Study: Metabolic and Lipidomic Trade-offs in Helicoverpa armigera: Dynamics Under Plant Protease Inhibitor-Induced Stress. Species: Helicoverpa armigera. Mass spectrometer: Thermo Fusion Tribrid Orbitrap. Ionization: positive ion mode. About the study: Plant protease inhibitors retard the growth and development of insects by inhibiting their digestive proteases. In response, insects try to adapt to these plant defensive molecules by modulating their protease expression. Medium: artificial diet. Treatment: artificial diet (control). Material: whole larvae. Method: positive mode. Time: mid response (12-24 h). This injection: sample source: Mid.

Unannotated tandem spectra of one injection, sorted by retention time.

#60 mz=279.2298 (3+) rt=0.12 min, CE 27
149.022: 100; 80.947: 22; 95.085: 16; 279.230: 13; 109.100: 13; 173.504: 10; 93.069: 10; 81.069: 9; 261.219: 8; 148.847: 8

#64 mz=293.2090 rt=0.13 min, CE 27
293.209: 100; 101.059: 11; 164.919: 7; 149.022: 6; 156.947: 4; 261.122: 4; 95.085: 3; 90.976: 3; 80.957: 3; 103.043: 3

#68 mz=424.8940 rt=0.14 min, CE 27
220.933: 100; 90.976: 51; 288.920: 24; 314.232: 5; 406.057: 5; 342.665: 5

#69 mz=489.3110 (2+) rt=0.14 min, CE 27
133.085: 100; 216.921: 80; 89.059: 71; 226.950: 70; 173.501: 62; 177.111: 54; 158.963: 36; 102.067: 24; 90.976: 19; 124.080: 18

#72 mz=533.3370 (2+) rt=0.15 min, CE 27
133.085: 100; 173.498: 95; 89.059: 85; 177.111: 57; 628.090: 23; 624.860: 20; 157.868: 20; 630.453: 20; 331.939: 19; 113.833: 18

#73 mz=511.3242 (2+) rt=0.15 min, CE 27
133.085: 100; 173.501: 91; 89.059: 86; 177.111: 35; 102.067: 27; 199.124: 25; 155.098: 19; 405.857: 18; 221.136: 18; 665.006: 17

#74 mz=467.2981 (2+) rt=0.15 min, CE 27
133.085: 100; 89.059: 91; 177.111: 51; 173.504: 23; 102.067: 18; 339.192: 17; 434.083: 16; 243.905: 14; 196.954: 14; 264.577: 14

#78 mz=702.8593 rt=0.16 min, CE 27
226.950: 100; 362.863: 14; 373.205: 12; 407.994: 11; 186.970: 10; 286.930: 10; 90.977: 9; 254.151: 9; 262.940: 9; 105.933: 8

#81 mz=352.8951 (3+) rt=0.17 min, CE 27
90.976: 100; 80.947: 78; 173.496: 60; 173.505: 55; 158.964: 51; 237.111: 45; 216.921: 23; 226.951: 20; 405.626: 18; 109.653: 18

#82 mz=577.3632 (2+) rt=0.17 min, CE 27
133.085: 100; 173.498: 94; 89.059: 69; 148.836: 56; 148.846: 50; 148.857: 41; 148.827: 41; 148.817: 37; 177.111: 32; 281.715: 29

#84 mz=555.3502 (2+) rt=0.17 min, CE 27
89.059: 100; 133.085: 60; 173.496: 55; 177.111: 53; 173.505: 36; 215.970: 24; 80.054: 23; 146.093: 21; 160.814: 20; 731.481: 20

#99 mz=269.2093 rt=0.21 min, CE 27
81.069: 100; 95.085: 87; 121.100: 83; 109.100: 81; 132.987: 64; 135.116: 62; 80.947: 59; 79.054: 49; 247.269: 47; 93.069: 42

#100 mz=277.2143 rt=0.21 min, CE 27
148.840: 100; 148.850: 90; 148.830: 77; 148.859: 71; 257.862: 52; 103.138: 51; 148.888: 50; 148.869: 49; 148.819: 48

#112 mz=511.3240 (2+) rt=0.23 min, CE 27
173.496: 100; 133.085: 96; 89.059: 85; 173.506: 65; 177.111: 51; 221.137: 17; 79.037: 17; 161.968: 17; 102.366: 16; 106.919: 16

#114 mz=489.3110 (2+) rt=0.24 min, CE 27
89.059: 100; 133.085: 98; 216.921: 86; 226.950: 68; 173.497: 60; 221.137: 37; 177.111: 27; 173.506: 22; 124.080: 19; 405.865: 18

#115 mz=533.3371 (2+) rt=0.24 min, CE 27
173.500: 100; 133.085: 93; 89.059: 79; 177.111: 59; 396.820: 28; 199.124: 27; 980.498: 24; 221.138: 20; 406.951: 20; 80.054: 20

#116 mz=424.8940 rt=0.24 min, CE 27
220.933: 100; 90.976: 47; 288.919: 22; 360.962: 5; 280.854: 5; 419.892: 5; 78.911: 5; 78.929: 4

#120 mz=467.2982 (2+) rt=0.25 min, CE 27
133.085: 100; 89.059: 96; 173.502: 44; 155.098: 33; 177.111: 28; 124.080: 21; 130.249: 19; 212.658: 16; 594.264: 16; 167.288: 15

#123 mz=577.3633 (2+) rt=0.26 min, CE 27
173.499: 100; 133.085: 48; 89.059: 32; 177.111: 22; 404.926: 16; 405.014: 16; 288.920: 15; 124.214: 14; 699.472: 14; 246.944: 14

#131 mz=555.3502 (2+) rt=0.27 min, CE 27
89.059: 100; 133.085: 90; 173.502: 68; 177.111: 33; 221.136: 29; 986.232: 25; 102.067: 25; 83.608: 23; 448.853: 22; 1085.040: 22

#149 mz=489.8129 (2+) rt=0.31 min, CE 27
133.085: 100; 89.059: 99; 207.100: 71; 173.504: 64; 148.846: 56; 177.111: 47; 148.836: 42; 148.826: 33; 148.855: 31; 199.124: 26

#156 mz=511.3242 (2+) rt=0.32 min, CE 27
133.085: 100; 89.059: 98; 177.111: 42; 173.499: 31; 409.187: 19; 102.067: 16; 190.121: 16; 199.124: 15; 417.463: 15; 1011.868: 15

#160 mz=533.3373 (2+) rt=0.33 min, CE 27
173.499: 100; 133.085: 97; 89.059: 62; 177.111: 34; 381.655: 18; 684.604: 17; 155.097: 17; 277.190: 16; 100.859: 16; 396.821: 16

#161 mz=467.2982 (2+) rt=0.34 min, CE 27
133.085: 100; 173.503: 76; 89.059: 70; 177.111: 35; 80.054: 24; 405.626: 20; 364.020: 18; 272.940: 17; 94.485: 16; 357.999: 16

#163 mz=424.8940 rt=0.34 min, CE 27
220.933: 100; 90.976: 52; 288.920: 27; 275.040: 6; 419.901: 4; 111.138: 4; 113.003: 4

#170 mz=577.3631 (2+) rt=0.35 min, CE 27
173.498: 100; 89.059: 89; 133.085: 84; 177.111: 41; 288.920: 28; 1121.402: 26; 221.136: 24; 128.306: 23; 302.451: 21; 83.818: 19

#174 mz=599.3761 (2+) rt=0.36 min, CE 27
173.497: 100; 148.849: 91; 133.085: 85; 89.059: 76; 148.838: 65; 173.506: 55; 148.858: 54; 177.111: 53; 148.828: 45; 448.727: 39

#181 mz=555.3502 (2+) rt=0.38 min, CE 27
133.085: 100; 173.498: 89; 89.059: 58; 177.111: 44; 87.043: 21; 214.306: 21; 470.623: 20; 169.454: 20; 385.316: 20; 105.593: 20

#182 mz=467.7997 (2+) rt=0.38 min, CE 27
89.059: 100; 133.086: 93; 173.497: 49; 913.102: 24; 793.871: 23; 233.154: 23; 230.849: 22; 96.201: 22; 152.825: 21; 340.167: 20

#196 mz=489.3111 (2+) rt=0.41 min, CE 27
133.085: 100; 216.921: 85; 89.059: 77; 226.949: 69; 177.112: 55; 158.963: 49; 173.505: 45; 173.495: 41; 199.124: 23; 155.098: 19
